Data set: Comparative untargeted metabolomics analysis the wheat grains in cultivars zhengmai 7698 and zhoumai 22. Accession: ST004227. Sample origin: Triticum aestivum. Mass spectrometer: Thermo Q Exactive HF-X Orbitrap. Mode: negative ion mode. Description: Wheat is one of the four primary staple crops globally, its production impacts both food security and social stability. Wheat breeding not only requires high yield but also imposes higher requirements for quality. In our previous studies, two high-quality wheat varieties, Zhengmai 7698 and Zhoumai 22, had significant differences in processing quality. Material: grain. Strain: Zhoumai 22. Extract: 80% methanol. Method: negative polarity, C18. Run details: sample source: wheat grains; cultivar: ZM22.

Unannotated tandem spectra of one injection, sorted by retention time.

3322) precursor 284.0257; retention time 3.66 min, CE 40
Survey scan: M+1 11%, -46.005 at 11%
M/Z | 98.9561 | 114.9515 | 142.9474 | 228.0381 | 256.0302
Relative | 0.225 | 0.314 | 0.453 | 0.234 | 1.000

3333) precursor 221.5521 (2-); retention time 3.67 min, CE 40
M/Z | 62.3699 | 67.2653 | 92.4087 | 92.9954 | 174.9200 | 192.9278 | 193.9288 | 194.4106 | 203.8443 | 206.0245 | 218.1934 | 250.7038 | 300.9791
Relative | 0.171 | 0.144 | 0.160 | 0.307 | 0.542 | 0.991 | 0.180 | 0.169 | 0.161 | 0.307 | 1.000 | 0.191 | 0.240

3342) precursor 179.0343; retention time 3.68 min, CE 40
M/Z | 59.0125 | 71.0128 | 87.0081 | 89.0231 | 90.9239 | 90.9969 | 92.9953 | 108.0209 | 122.8940 | 122.9590 | 134.9868 | 135.0458 | 136.0161 | 150.9530 | 151.0404 | 161.0457 | 164.0123 | 179.0362
Relative | 0.062 | 0.046 | 0.031 | 0.045 | 0.015 | 0.392 | 0.032 | 0.013 | 0.019 | 0.027 | 1.000 | 0.014 | 0.017 | 0.096 | 0.014 | 0.021 | 0.018 | 0.072

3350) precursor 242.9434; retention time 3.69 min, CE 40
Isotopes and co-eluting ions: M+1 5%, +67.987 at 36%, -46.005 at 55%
M/Z | 59.8922 | 118.9648 | 138.9464 | 146.9602 | 174.9553 | 181.0211 | 220.0999
Relative | 0.033 | 0.160 | 0.035 | 0.782 | 1.000 | 0.034 | 0.133

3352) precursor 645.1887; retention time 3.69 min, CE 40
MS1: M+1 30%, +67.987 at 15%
M/Z | 66.9041 | 122.0712 | 175.1050 | 214.8024 | 290.3226 | 300.9893 | 580.8580
Relative | 0.070 | 0.065 | 0.079 | 1.000 | 0.076 | 0.304 | 0.073

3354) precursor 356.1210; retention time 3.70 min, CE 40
M/Z | 89.0240 | 124.1505 | 193.9142 | 215.1380 | 215.1803 | 215.2299 | 301.0029 | 344.6736
Relative | 1.000 | 0.567 | 0.515 | 0.776 | 0.865 | 0.639 | 0.690 | 0.512

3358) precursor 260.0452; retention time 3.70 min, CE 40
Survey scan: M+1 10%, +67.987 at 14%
M/Z | 56.9289 | 87.8794 | 89.0623 | 92.9571 | 93.8748 | 118.9655 | 130.0868 | 157.8571 | 221.8443 | 230.0361 | 232.0520 | 260.0462
Relative | 0.091 | 0.106 | 0.107 | 0.118 | 0.128 | 0.137 | 0.669 | 0.103 | 0.144 | 0.190 | 0.353 | 1.000

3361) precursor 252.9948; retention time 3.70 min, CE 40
M/Z | 90.8619 | 120.9906 | 163.0021 | 206.9930 | 215.1984 | 219.2075
Relative | 0.093 | 0.110 | 0.196 | 0.252 | 1.000 | 0.077

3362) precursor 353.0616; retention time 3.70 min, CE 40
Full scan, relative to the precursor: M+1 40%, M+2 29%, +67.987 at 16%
M/Z | 54.9758 | 59.0131 | 215.1898 | 262.7087 | 295.1069 | 300.2955 | 300.9924 | 353.0644
Relative | 0.412 | 0.523 | 0.961 | 0.484 | 1.000 | 0.470 | 0.569 | 0.708

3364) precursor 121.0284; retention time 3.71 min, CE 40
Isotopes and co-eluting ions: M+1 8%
M/Z | 67.0278 | 98.9480 | 102.9353 | 121.0284
Relative | 0.066 | 0.070 | 0.060 | 1.000

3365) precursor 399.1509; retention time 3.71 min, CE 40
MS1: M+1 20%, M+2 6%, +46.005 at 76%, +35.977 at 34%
M/Z | 71.0132 | 101.0239 | 113.0244 | 149.8156 | 161.0473 | 237.1004 | 300.9951
Relative | 0.797 | 0.666 | 0.474 | 0.439 | 0.535 | 1.000 | 0.916

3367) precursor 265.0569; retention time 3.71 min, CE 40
M/Z | 59.0130 | 89.0238 | 112.9851 | 144.9673 | 152.8943 | 174.9829
Relative | 0.660 | 1.000 | 0.567 | 0.524 | 0.734 | 0.481

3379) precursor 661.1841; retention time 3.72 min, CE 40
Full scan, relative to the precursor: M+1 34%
M/Z | 172.2238 | 215.8867 | 215.9130 | 236.8111 | 250.9413 | 300.9984 | 321.8683 | 349.2253 | 446.7691 | 497.2033
Relative | 0.110 | 1.000 | 0.207 | 0.129 | 0.118 | 0.373 | 0.120 | 0.114 | 0.124 | 0.119

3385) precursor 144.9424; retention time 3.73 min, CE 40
M/Z | 58.0257 | 68.7564 | 129.1448
Relative | 0.816 | 1.000 | 0.929

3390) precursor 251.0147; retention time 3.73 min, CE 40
M/Z | 68.0604 | 87.1152 | 94.9171 | 137.0227 | 165.0175 | 176.9169 | 183.0269 | 184.8511 | 217.1517 | 222.9246
Relative | 0.097 | 0.113 | 0.092 | 0.376 | 0.115 | 0.122 | 1.000 | 0.118 | 0.114 | 0.197

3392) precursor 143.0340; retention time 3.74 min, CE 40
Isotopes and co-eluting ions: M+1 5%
M/Z | 113.2645 | 119.5487 | 129.5710
Relative | 1.000 | 0.880 | 0.964

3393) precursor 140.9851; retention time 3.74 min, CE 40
M/Z | 52.2006 | 56.9728 | 62.3720 | 69.8977 | 128.9010
Relative | 0.740 | 0.681 | 1.000 | 0.699 | 0.666

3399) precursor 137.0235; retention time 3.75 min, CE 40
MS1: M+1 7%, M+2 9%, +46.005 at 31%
M/Z | 53.5552 | 62.3820 | 64.1689 | 64.2287 | 71.1960
Relative | 0.630 | 1.000 | 0.495 | 0.536 | 0.558

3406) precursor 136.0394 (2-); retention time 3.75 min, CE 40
M/Z | 54.8117 | 55.4193 | 62.3788 | 68.4747 | 90.5375 | 98.2351 | 137.7018 | 181.0499 | 217.1038 | 271.7999
Relative | 0.134 | 0.136 | 0.297 | 0.134 | 0.134 | 0.140 | 0.168 | 0.170 | 1.000 | 0.139

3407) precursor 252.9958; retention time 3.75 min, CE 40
M/Z | 92.9436 | 107.8502 | 119.0111 | 163.0018 | 188.9999 | 206.9938 | 215.8940 | 215.9193
Relative | 0.109 | 0.110 | 0.178 | 0.296 | 0.139 | 0.407 | 0.283 | 1.000

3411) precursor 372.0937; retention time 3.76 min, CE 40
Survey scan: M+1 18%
M/Z | 53.9171 | 87.0090 | 122.0248 | 249.0648 | 258.9935 | 300.9998 | 372.0943
Relative | 0.295 | 0.286 | 0.438 | 1.000 | 0.416 | 0.803 | 0.562

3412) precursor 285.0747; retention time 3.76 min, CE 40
M/Z | 77.8005 | 79.5930 | 125.5637 | 134.4192 | 135.7441 | 144.6909 | 201.2261 | 216.3564 | 221.5610 | 221.5825
Relative | 0.344 | 0.340 | 0.408 | 0.391 | 0.421 | 0.431 | 0.346 | 0.461 | 0.471 | 1.000

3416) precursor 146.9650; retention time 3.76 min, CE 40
M/Z | 56.3585 | 62.4220 | 69.2460 | 69.6275 | 89.3527 | 96.3994 | 116.8766
Relative | 0.873 | 0.989 | 0.830 | 1.000 | 0.901 | 0.897 | 0.848

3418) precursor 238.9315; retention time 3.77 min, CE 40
M/Z | 78.9584 | 102.9570 | 210.8977
Relative | 0.550 | 0.902 | 1.000

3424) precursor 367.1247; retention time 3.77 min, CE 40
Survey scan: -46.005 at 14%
M/Z | 60.8876 | 159.0839 | 204.0014 | 214.9788 | 215.0321 | 367.1292
Relative | 0.512 | 0.526 | 0.714 | 0.599 | 0.828 | 1.000

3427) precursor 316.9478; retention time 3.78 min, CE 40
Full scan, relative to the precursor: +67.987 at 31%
M/Z | 112.9844 | 125.0262 | 195.1256 | 251.7554 | 300.9858 | 303.1839
Relative | 1.000 | 0.206 | 0.194 | 0.196 | 0.252 | 0.189

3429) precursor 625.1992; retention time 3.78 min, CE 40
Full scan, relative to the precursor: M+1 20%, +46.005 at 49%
M/Z | 51.9054 | 61.9657 | 72.0987 | 146.9240 | 215.8163 | 265.1892 | 300.9981
Relative | 0.485 | 0.507 | 0.455 | 0.497 | 0.635 | 0.636 | 1.000

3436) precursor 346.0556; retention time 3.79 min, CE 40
M/Z | 78.0688 | 78.9586 | 97.8955 | 246.2284 | 257.8335 | 300.9917 | 346.0594
Relative | 0.313 | 1.000 | 0.285 | 0.311 | 0.306 | 0.491 | 0.646

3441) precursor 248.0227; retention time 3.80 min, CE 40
M/Z | 50.0358 | 151.0585 | 186.0238 | 191.9345 | 219.9296
Relative | 0.406 | 0.463 | 1.000 | 0.486 | 0.618

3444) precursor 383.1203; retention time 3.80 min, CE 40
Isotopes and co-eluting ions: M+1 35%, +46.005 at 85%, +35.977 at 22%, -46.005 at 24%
M/Z | 85.0292 | 214.7835 | 214.8339 | 300.9829 | 322.3457
Relative | 0.663 | 0.832 | 0.827 | 1.000 | 0.704
